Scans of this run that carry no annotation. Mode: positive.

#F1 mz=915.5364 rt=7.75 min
59.0613 3
184.0728 4
195.0365 14
253.0895 32
721.4995 100
835.6538 4
857.4753 10
857.6725 10

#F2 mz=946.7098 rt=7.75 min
264.2673 17
586.5875 19
604.5967 82
622.6085 12
622.6298 6
886.5885 5
886.6498 19
928.6940 62
928.7290 26
946.7084 100

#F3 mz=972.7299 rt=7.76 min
264.2683 12
282.2762 3
612.5984 12
630.6130 96
648.6263 15
792.6544 4
792.6808 3
912.6419 3
954.7172 99
972.7230 100

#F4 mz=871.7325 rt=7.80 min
184.0739 18
813.6762 100
871.7307 13

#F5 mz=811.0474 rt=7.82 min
184.0733 33
625.5995 2
626.5773 11
627.5833 50
750.5654 12
751.5745 100
752.5739 6
786.5966 2
787.6592 4

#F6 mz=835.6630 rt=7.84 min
652.5964 12
776.5883 24
832.9763 1
835.6602 100

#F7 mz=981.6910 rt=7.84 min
184.0734 14
787.6634 100
981.6882 21

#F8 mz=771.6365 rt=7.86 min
184.0740 4
264.2675 5
390.3687 2
612.6056 25
630.6151 74
710.5776 3
753.6242 11
771.6283 100

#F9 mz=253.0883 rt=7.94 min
59.0635 39
88.9370 2
114.9522 3
116.9686 62
134.9784 6
195.0366 100
253.0902 13

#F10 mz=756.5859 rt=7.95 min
184.0728 2
322.3511 2
335.3313 2
337.2732 31
339.2884 1
365.3131 2
420.3205 18
460.2824 3
615.5691 12
756.5806 100

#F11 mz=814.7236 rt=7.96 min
125.0004 5
184.0733 100
185.0764 36
796.6705 16
812.0607 8

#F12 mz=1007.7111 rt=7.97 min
184.0730 13
813.6785 100
1007.7045 20

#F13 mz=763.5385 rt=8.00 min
116.9684 6
184.0722 21
185.0769 4
195.0360 100

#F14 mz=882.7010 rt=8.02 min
184.0732 10
824.6436 100
882.6931 19

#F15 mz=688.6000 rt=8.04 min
313.2739 13
339.2906 13
341.3054 15
387.3082 8
389.3062 7
415.3414 8
579.5318 13
653.5658 100
671.5574 21
688.5927 50

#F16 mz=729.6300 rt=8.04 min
59.0634 10
184.0708 9
340.2919 1
343.1951 1
393.2812 2
552.5001 2
633.4935 3
669.4580 4
669.4866 2
729.6279 100

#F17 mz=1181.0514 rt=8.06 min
313.2737 27
339.2893 24
551.5008 71
569.5112 5
577.5176 67
586.5366 24
595.5255 15
612.5532 100
1181.0551 22

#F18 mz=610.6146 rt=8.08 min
59.0641 21
236.2422 7
311.2588 18
313.2744 30
337.2633 7
339.2898 15
575.4975 51
575.5214 8
593.5173 6
610.6204 100

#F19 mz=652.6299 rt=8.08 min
59.0634 15
337.2732 2
339.2869 7
355.2773 3
355.3167 2
547.4622 2
576.5707 5
617.5464 3
634.5991 3
652.6273 100

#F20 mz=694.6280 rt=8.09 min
100.1135 18
321.2116 7
322.2121 2
407.2528 4
578.4363 4
579.5296 100
595.5769 3
634.4729 11
677.5084 2
694.6260 52

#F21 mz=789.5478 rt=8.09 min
116.9673 5
184.0736 100
185.0764 9
186.0763 3
195.0358 89
787.1580 3
789.5503 20

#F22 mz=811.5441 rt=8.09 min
184.0736 58
217.0181 28
262.2530 11
613.6086 11
617.5070 72
630.6110 9
631.6162 41
752.5850 10
793.6693 100
811.5336 34

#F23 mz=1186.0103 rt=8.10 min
591.4905 39
617.5086 100
1186.0056 34

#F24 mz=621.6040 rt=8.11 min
236.2372 13
237.2410 10
262.2534 8
263.2568 6
264.2684 4
265.2701 3
339.2893 25
573.5757 2
585.5768 7
603.5874 100

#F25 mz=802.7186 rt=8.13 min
125.0000 4
184.0734 100
185.0765 29
784.6720 11
800.1002 7

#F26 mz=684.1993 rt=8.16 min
207.0305 2
221.0856 5
266.9982 2
281.0500 4
341.0166 17
355.0702 12
359.0266 2
400.9852 3
429.0870 29
684.2000 100

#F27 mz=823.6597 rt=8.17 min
640.5972 12
764.5883 24
821.0169 1
823.6605 100

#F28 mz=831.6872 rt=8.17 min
184.0735 12
633.6378 2
650.6385 3
651.6447 18
668.6518 7
669.6525 44
764.5977 1
773.6360 4
824.6779 1
831.6938 100

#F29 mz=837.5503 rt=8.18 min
184.0724 4
217.0176 22
643.5198 100
654.6047 15
777.5933 3
778.5978 36
823.6606 5
824.6647 3
837.5570 39

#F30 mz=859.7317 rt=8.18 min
184.0731 16
801.6793 100
859.7296 19

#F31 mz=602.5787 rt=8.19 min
236.2402 4
262.2525 23
280.2667 3
300.2631 3
329.2931 4
342.3128 3
567.5240 25
584.5789 7
585.5319 3
602.5803 100

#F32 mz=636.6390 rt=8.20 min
59.0634 19
264.2725 5
337.2708 16
339.2883 15
578.5917 4
601.5125 33
618.6114 14
619.5117 5
634.6002 4
636.6361 100

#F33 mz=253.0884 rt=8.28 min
59.0637 41
88.9377 3
114.9531 3
116.9687 71
134.9788 6
152.9900 3
195.0369 100
253.0908 10

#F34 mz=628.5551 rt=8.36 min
313.2717 7
355.2809 47
383.3134 38
411.3445 23
439.3751 13
467.4052 16
495.4404 12
523.4669 20
593.5390 34
628.5475 100

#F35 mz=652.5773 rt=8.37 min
339.2867 39
353.3047 46
355.3175 6
367.3206 6
617.5466 100
634.6047 12
634.6264 11
635.5406 6
635.5654 4
652.5767 37

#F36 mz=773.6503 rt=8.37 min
184.0735 12
264.2708 3
392.3941 2
398.3281 1
614.6166 14
632.6297 50
755.6373 10
773.6458 100

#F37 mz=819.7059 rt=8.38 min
184.0727 17
185.0766 5
186.0770 5
760.5897 2
761.5789 22
778.5983 2
801.6825 6
815.6917 8
816.7082 1
819.7012 100

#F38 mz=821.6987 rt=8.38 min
184.0718 3
632.6409 1
638.5822 2
638.6306 3
638.6600 3
762.5486 1
762.5691 3
762.6274 17
763.5941 12
821.7011 100

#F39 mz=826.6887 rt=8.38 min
184.0736 31
654.6102 13
767.6049 2
768.5840 5
778.5983 30
779.6073 2
815.6926 100
816.6879 6

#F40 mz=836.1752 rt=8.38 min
184.0716 5
475.3629 5
633.6299 4
652.5928 4
776.5867 6
777.6274 8
778.6133 8
806.1398 4
834.6728 12
836.1716 100

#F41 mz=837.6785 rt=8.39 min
654.6109 12
778.6023 24
837.6747 100

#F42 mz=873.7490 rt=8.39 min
184.0733 16
815.6957 100
873.7449 17

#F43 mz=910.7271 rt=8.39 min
184.0724 11
432.3489 3
492.3701 23
510.3862 3
847.5628 2
850.5978 2
850.6321 3
852.6777 100
910.7303 6

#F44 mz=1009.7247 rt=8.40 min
184.0731 12
815.6938 100
1009.7183 21

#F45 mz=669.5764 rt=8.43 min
59.0634 14
73.0774 2
195.0361 3
313.2682 1
369.3602 1
633.6162 1
634.5676 1
651.5681 5
651.6418 8
669.5698 100

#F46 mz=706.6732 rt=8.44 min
59.0635 9
184.0735 9
512.4439 2
621.5285 6
629.5198 2
630.6035 2
647.5397 2
648.5995 2
689.5682 3
706.6768 100

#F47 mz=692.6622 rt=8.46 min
59.0629 10
262.2467 3
280.2678 3
390.3032 2
616.6123 6
619.5193 28
634.6040 4
674.6564 3
675.5779 2
692.6577 100

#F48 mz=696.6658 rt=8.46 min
83.0875 9
100.1132 100
295.1940 11
296.1947 10
323.2281 13
324.2319 15
369.2333 2
581.5396 9
636.4945 56
679.4280 4

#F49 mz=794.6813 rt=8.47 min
116.9688 2
184.0735 3
195.0348 12
196.0381 6
197.0415 3
264.2684 10
614.6226 4
616.6367 2
632.6293 3
794.6785 100

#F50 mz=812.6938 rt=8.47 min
184.0725 7
264.2685 24
282.2774 3
602.6183 2
614.6190 13
616.6333 3
632.6299 48
650.6410 7
794.6810 100
812.6851 53

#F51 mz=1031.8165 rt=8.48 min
282.2774 29
306.2794 26
308.2942 13
310.3101 19
611.5366 23
635.5374 18
733.0845 13
733.5947 20
837.6703 28
1014.7839 100

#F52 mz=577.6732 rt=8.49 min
116.9679 100
133.0877 53

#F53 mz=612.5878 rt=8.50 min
264.2672 44
313.2730 47
339.2862 48
554.5353 6
575.6812 3
577.5139 100
594.6069 7
595.5188 9
595.5349 4

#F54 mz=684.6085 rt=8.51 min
59.0632 9
88.0771 68
281.2395 11
282.2749 12
341.0253 12
425.3241 7
648.6284 70
666.6376 100
666.6802 8
682.4038 8

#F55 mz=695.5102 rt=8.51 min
295.1938 10
313.2056 2
323.2255 18
341.2345 3
351.2245 1
369.2285 1
580.5350 18
635.4883 39
653.5081 2
695.5077 100

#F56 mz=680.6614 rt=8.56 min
59.0635 18
383.3134 9
407.3129 7
435.3448 3
547.4677 2
575.4986 8
604.5988 5
607.3857 2
663.4532 8
680.6605 100

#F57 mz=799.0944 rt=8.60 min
59.0627 8
217.0176 54
393.0370 3
411.0456 100
587.0607 6
605.0737 27
799.1015 17

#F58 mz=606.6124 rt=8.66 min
265.2533 1
266.2839 30
284.2935 5
340.3558 10
586.7328 1
588.6028 33
604.5814 1
606.6116 100

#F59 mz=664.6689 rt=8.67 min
59.0632 11
278.2819 3
279.2871 7
280.2897 3
606.6121 3
628.6193 3
629.5350 5
646.6351 38
647.5334 1
664.6620 100

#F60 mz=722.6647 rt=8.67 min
59.0635 54
100.1133 100
321.2124 36
322.2185 36
404.3196 23
432.3507 38
662.5126 92
664.6385 25
705.4910 26
705.5366 22

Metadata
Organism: Homo sapiens
Clinical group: healthy control
Material: fasted plasma
Method: positive mode QTOF
Project: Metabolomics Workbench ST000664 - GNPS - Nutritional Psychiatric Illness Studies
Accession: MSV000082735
